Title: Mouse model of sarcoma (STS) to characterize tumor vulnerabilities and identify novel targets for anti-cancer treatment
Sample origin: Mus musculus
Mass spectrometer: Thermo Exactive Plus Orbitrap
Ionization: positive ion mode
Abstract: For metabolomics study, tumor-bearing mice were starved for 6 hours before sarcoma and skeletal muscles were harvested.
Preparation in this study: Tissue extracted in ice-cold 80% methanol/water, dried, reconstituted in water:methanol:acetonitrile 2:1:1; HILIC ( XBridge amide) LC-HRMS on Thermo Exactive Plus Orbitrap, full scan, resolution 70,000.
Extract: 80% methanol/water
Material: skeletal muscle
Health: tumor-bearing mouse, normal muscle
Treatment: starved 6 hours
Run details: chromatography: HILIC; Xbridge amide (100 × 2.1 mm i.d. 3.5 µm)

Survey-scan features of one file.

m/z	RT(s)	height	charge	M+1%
122.007	571	2.0e4	-	-
112.083	573	1.2e5	-	-
162.929	573	5.4e4	-	-
206.056	573	3.4e4	-	-
145.109	573	2.9e4	-	-
302.917	573	1.9e4	-	-
186.944	574	2.9e4	-	-
122.071	574	2.6e4	-	-
268.894	574	2.3e4	-	-
412.823	574	1.9e4	-	-
134.069	575	1.9e5	1	5
162.113	575	1.3e5	-	-
306.859	575	4.3e4	-	-
96.957	575	4.0e4	-	-
141.001	575	3.4e4	-	-
90.526	575	2.5e4	-	-
120.102	575	2.4e4	-	-
156.979	575	2.1e4	-	-
160.134	577	2.6e5	-	-
241.130	577	1.1e5	-	-
265.112	577	7.9e4	1	18
200.894	577	3.1e4	-	-
558.427	577	2.9e4	1	48
131.101	577	2.6e4	-	-
372.830	577	2.5e4	-	-
220.914	577	2.5e4	-	-
142.027	577	2.3e4	-	-
176.876	578	4.6e4	-	-
284.197	578	3.3e4	-	-
347.229	578	3.3e4	-	-
194.139	578	3.2e4	-	-
196.878	578	2.8e4	-	-
128.082	578	2.3e4	-	-
218.896	578	2.1e4	-	-
298.994	578	1.9e4	-	-
118.082	578	1.9e4	-	-
113.084	579	2.4e5	1	7
96.058	579	8.6e4	-	-
348.071	579	8.1e4	-	-
285.089	579	4.0e4	-	-
82.053	579	3.4e4	-	-
227.114	579	3.2e4	-	-
222.170	581	5.9e4	-	-
257.090	581	2.4e4	-	-
112.048	581	1.9e4	-	-
178.903	581	1.9e4	-	-
95.058	582	8.2e4	-	-
154.942	582	2.0e4	-	-
207.006	584	1.9e4	-	-
127.039	585	4.1e4	-	-
627.202	585	3.2e4	1	29
112.093	586	3.5e4	-	-
118.082	586	2.2e4	-	-
132.072	588	2.0e4	-	-
225.016	589	3.9e4	-	-
112.100	589	2.1e4	-	-
243.027	592	3.7e4	-	-
261.037	592	2.4e4	-	-
95.066	592	2.1e4	-	-
95.064	594	4.2e4	-	-
98.984	597	1.3e5	-	-
428.037	597	1.2e5	-	-
349.055	597	9.6e4	-	-
322.993	597	2.8e4	-	-
161.104	597	2.3e4	-	-
132.082	597	2.0e4	-	-
136.931	598	2.7e4	-	-
195.969	598	2.1e4	-	-
137.046	600	6.7e4	-	-
130.050	600	3.3e4	-	-
118.082	600	2.3e4	-	-
132.072	600	2.0e4	-	-
110.072	601	2.0e5	-	-
101.025	603	2.0e4	-	-
176.023	604	4.6e4	-	-
162.043	604	4.0e4	-	-
195.018	606	2.0e4	-	-
179.040	608	4.6e4	-	-
137.030	608	2.5e4	-	-
118.035	609	5.0e4	-	-
102.022	611	2.4e4	-	-
118.083	611	2.3e4	-	-
323.135	614	1.2e5	1	12
339.109	614	1.0e5	1	9
151.080	614	3.3e4	-	-
221.150	615	3.4e4	-	-
121.017	615	2.8e4	-	-
134.997	617	1.3e5	-	-
120.020	617	2.5e4	-	-
214.647	622	5.1e4	-	-
246.199	623	3.0e4	-	-
118.090	623	2.1e4	-	-
247.179	625	1.0e5	-	-
284.137	625	9.2e4	-	-
124.096	625	5.8e4	-	-
123.594	626	4.1e5	-	-
268.164	626	1.4e5	1	11
117.102	626	3.7e4	-	-
229.155	627	1.9e5	1	12
228.171	627	5.9e4	-	-
290.208	627	4.7e4	-	-
340.224	627	3.8e4	-	-
152.070	627	2.3e4	-	-
218.150	629	3.8e5	1	9
116.071	629	3.6e5	-	-
415.135	629	1.7e5	1	17
240.132	629	2.2e4	-	-
147.613	629	1.9e4	-	-
170.123	630	2.8e4	-	-
186.124	632	8.3e4	-	-
246.171	632	7.3e4	-	-
168.152	632	6.5e4	-	-
151.126	632	3.0e4	-	-
232.166	633	8.7e4	-	-
147.106	633	4.4e4	-	-
231.070	633	2.6e4	-	-
144.102	635	4.2e5	1	9
255.145	635	3.1e5	1	12
205.155	635	2.5e5	1	10
204.135	635	1.1e5	-	-
288.229	635	8.5e4	1	15
260.197	635	8.1e4	-	-
248.161	635	5.8e4	-	-
130.081	635	5.0e4	-	-
147.121	635	3.6e4	-	-
171.053	635	3.6e4	-	-
213.121	635	3.6e4	-	-
183.111	635	3.5e4	-	-
155.079	635	3.4e4	-	-
144.618	635	3.2e4	-	-
213.639	635	2.4e4	-	-
130.093	635	2.4e4	-	-
199.085	635	2.1e4	-	-
228.120	635	2.1e4	-	-
185.069	636	3.1e5	1	7
246.157	636	2.1e5	-	-
115.087	636	1.7e5	-	-
260.172	636	1.6e5	1	14
174.124	636	1.2e5	-	-
207.051	636	9.2e4	-	-
210.109	636	7.2e4	-	-
70.065	636	6.3e4	-	-
203.071	636	5.8e4	-	-
112.076	636	5.6e4	-	-
159.611	636	5.2e4	-	-
359.164	636	4.7e4	-	-
185.060	636	4.1e4	-	-
170.033	636	3.8e4	-	-
200.140	636	3.3e4	-	-
209.075	636	3.1e4	-	-
223.025	636	3.0e4	-	-
250.094	636	3.0e4	-	-
98.097	636	2.7e4	-	-
160.108	636	2.6e4	-	-
229.095	636	2.6e4	-	-
414.156	636	2.4e4	-	-
331.166	636	2.4e4	-	-
311.036	636	2.3e4	-	-
353.147	636	2.1e4	-	-
289.054	636	1.9e4	-	-
129.102	637	3.4e5	1	6
369.250	637	3.3e5	1	22
185.129	637	3.2e5	2	20
191.077	637	2.7e5	1	7
193.132	637	2.2e5	2	17
131.083	637	3.9e4	-	-
204.148	637	3.6e4	-	-
225.053	637	3.6e4	-	-
242.161	637	3.2e4	-	-
163.108	637	3.0e4	-	-
188.140	637	2.8e4	-	-
211.142	637	2.7e4	-	-
272.018	637	2.1e4	-	-
170.093	639	2.7e5	-	-
126.022	639	2.5e5	-	-
229.104	639	1.2e5	1	12
252.163	639	1.0e5	2	31
190.157	639	9.3e4	-	-
245.081	639	9.3e4	-	-
90.055	639	8.1e4	-	-
226.087	639	6.7e4	-	-
188.176	639	5.5e4	-	-
243.176	639	3.6e4	2	30
101.107	639	3.4e4	-	-
144.138	639	3.3e4	-	-
158.997	639	2.7e4	-	-
315.188	639	2.5e4	-	-
337.170	639	2.2e4	-	-
190.132	639	1.9e4	-	-
114.092	640	3.9e5	-	-
300.690	640	2.4e5	2	34
184.074	640	1.3e5	-	-
204.123	640	4.6e4	-	-
244.141	640	2.7e4	-	-
158.621	641	1.4e5	2	13
133.074	641	4.2e4	-	-
257.110	641	3.8e4	-	-
82.065	641	2.6e4	-	-
202.192	641	1.9e4	-	-
158.093	643	4.9e5	1	6
130.098	643	4.4e5	1	5
347.229	643	2.0e5	1	18
213.075	643	1.5e5	-	-
325.161	643	1.3e5	1	12
157.109	643	7.4e4	-	-
292.198	643	6.1e4	-	-
235.057	643	5.3e4	-	-
155.975	643	4.7e4	-	-
165.114	643	3.8e4	-	-
238.115	643	3.1e4	-	-
97.076	643	2.2e4	-	-
144.593	643	2.2e4	-	-
621.459	643	2.2e4	-	-
365.188	643	2.0e4	-	-
197.101	644	3.9e5	-	-
74.097	644	1.8e5	-	-
179.090	644	4.5e4	-	-
114.103	644	4.4e4	-	-
371.213	644	4.4e4	-	-
198.089	644	2.6e4	-	-
131.129	644	2.4e4	-	-
273.087	644	2.2e4	-	-
175.109	645	9.8e4	-	-
199.132	645	4.0e4	-	-
175.134	645	4.0e4	-	-
151.626	645	2.6e4	-	-
175.111	647	2.9e5	-	-
219.083	647	9.3e4	-	-
175.093	647	4.2e4	-	-
132.072	647	2.1e4	-	-
317.060	647	1.9e4	-	-
357.225	647	1.9e4	-	-
198.104	650	2.5e4	-	-
231.077	650	2.4e4	-	-
129.074	651	2.7e4	-	-
175.094	652	2.9e4	-	-
132.082	652	1.9e4	-	-
118.082	654	3.2e4	-	-
136.062	658	2.9e5	-	-
247.094	658	1.9e4	-	-
298.188	664	7.7e4	-	-
118.082	667	2.9e4	-	-
206.152	672	5.0e4	2	27
142.031	672	2.2e4	-	-
143.036	684	4.2e5	-	-
118.082	687	3.2e4	-	-
118.082	697	2.8e4	-	-
142.134	709	9.3e4	1	8
142.030	714	2.5e4	-	-
118.083	738	3.2e4	-	-
